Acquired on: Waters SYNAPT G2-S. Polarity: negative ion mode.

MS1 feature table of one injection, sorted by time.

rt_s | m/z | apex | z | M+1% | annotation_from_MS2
42 | 181.071 | 4.7e3 | - | - |
46 | 300.036 | 5.8e3 | - | - |
46 | 101.024 | 2.5e3 | - | - |
51 | 191.019 | 8.8e5 | 1 | 5 | C6H7O7-
51 | 111.009 | 5.0e5 | 1 | 4 |
51 | 167.020 | 1.8e5 | - | - |
51 | 173.008 | 6.4e4 | 1 | 6 |
51 | 129.019 | 5.7e4 | 1 | 5 |
51 | 254.979 | 1.7e4 | - | - |
51 | 261.024 | 1.4e4 | - | - |
51 | 124.991 | 1.2e4 | - | - |
51 | 147.030 | 8.7e3 | - | - |
51 | 268.994 | 6.7e3 | - | - |
51 | 130.999 | 6.5e3 | - | - |
51 | 154.998 | 4.3e3 | - | - |
51 | 119.035 | 2.8e3 | - | - |
54 | 216.908 | 4.3e4 | - | - |
54 | 194.926 | 6.5e3 | - | - |
54 | 125.024 | 5.0e3 | - | - |
54 | 232.882 | 4.0e3 | - | - |
54 | 243.060 | 3.6e3 | - | - |
54 | 456.802 | 3.2e3 | - | - |
54 | 218.904 | 3.0e3 | - | - |
54 | 358.836 | 2.9e3 | - | - |
59 | 405.022 | 4.0e4 | 1 | 13 |
59 | 310.966 | 2.1e4 | - | - |
59 | 188.985 | 6.1e3 | - | - |
59 | 381.024 | 5.4e3 | - | - |
59 | 435.950 | 5.0e3 | - | - |
59 | 420.994 | 3.8e3 | - | - |
63 | 332.947 | 1.2e4 | - | - |
63 | 442.977 | 4.4e3 | - | - |
63 | 448.985 | 4.1e3 | - | - |
63 | 258.989 | 4.0e3 | - | - |
63 | 452.895 | 2.9e3 | - | - |
63 | 348.921 | 2.7e3 | - | - |
66 | 128.035 | 5.5e3 | - | - |
66 | 387.012 | 5.5e3 | - | - |
66 | 160.061 | 2.4e3 | - | - |
71 | 189.039 | 2.3e4 | - | - |
71 | 222.990 | 2.1e4 | - | - |
71 | 227.995 | 1.5e4 | 1 | 10 |
71 | 204.980 | 1.2e4 | - | - |
71 | 165.041 | 1.2e4 | - | - |
71 | 302.048 | 6.5e3 | - | - |
71 | 240.049 | 6.4e3 | - | - |
71 | 342.040 | 5.9e3 | - | - |
71 | 359.093 | 4.4e3 | - | - |
71 | 383.114 | 2.6e3 | - | - |
74 | 260.020 | 1.4e5 | 1 | 9 |
74 | 282.002 | 3.1e4 | - | - |
74 | 221.065 | 1.4e4 | - | - |
74 | 190.964 | 1.1e4 | - | - |
74 | 263.020 | 1.1e4 | - | - |
74 | 279.068 | 7.0e3 | - | - |
74 | 297.975 | 4.8e3 | - | - |
74 | 379.967 | 4.1e3 | - | - |
74 | 180.066 | 4.1e3 | - | - |
74 | 418.103 | 2.9e3 | - | - |
74 | 176.979 | 2.7e3 | - | - |
79 | 192.980 | 3.3e4 | - | - |
79 | 215.102 | 1.9e4 | 1 | 10 |
79 | 147.029 | 1.4e4 | - | - |
79 | 197.067 | 6.6e3 | - | - |
79 | 225.061 | 4.4e3 | - | - |
83 | 365.130 | 7.4e3 | 1 | 20 |
83 | 188.985 | 7.3e3 | - | - | C6H5O5S-
83 | 328.041 | 7.2e3 | - | - |
83 | 205.034 | 4.8e3 | - | - |
83 | 216.032 | 2.5e3 | - | - |
87 | 188.001 | 2.2e4 | - | - |
87 | 232.026 | 6.2e3 | - | - |
87 | 161.045 | 6.2e3 | - | - |
87 | 324.068 | 5.7e3 | - | - |
87 | 167.034 | 4.4e3 | - | - |
87 | 245.112 | 3.2e3 | - | - |
87 | 229.067 | 2.9e3 | - | - |
91 | 182.044 | 2.8e4 | - | - |
91 | 138.055 | 1.7e4 | - | - |
91 | 180.051 | 1.3e4 | - | - |
91 | 144.066 | 5.5e3 | - | - |
91 | 108.045 | 2.6e3 | - | - |
94 | 197.044 | 2.1e4 | - | - |
94 | 319.062 | 1.7e4 | 1 | 12 |
94 | 204.979 | 1.4e4 | 1 | 8 |
94 | 137.024 | 6.1e3 | - | - |
94 | 230.047 | 4.9e3 | - | - |
94 | 381.007 | 4.3e3 | - | - |
94 | 341.043 | 2.6e3 | - | - |
99 | 383.113 | 2.8e4 | 1 | 15 |
99 | 138.030 | 1.0e4 | - | - |
99 | 219.076 | 6.0e3 | - | - |
99 | 125.024 | 4.2e3 | - | - |
103 | 181.035 | 1.8e5 | - | - |
103 | 283.065 | 8.0e3 | - | - |
103 | 142.050 | 6.8e3 | - | - |
107 | 165.041 | 1.2e5 | - | - |
107 | 264.052 | 1.9e4 | - | - |
107 | 270.106 | 1.9e4 | - | - |
107 | 197.066 | 1.8e4 | - | - |
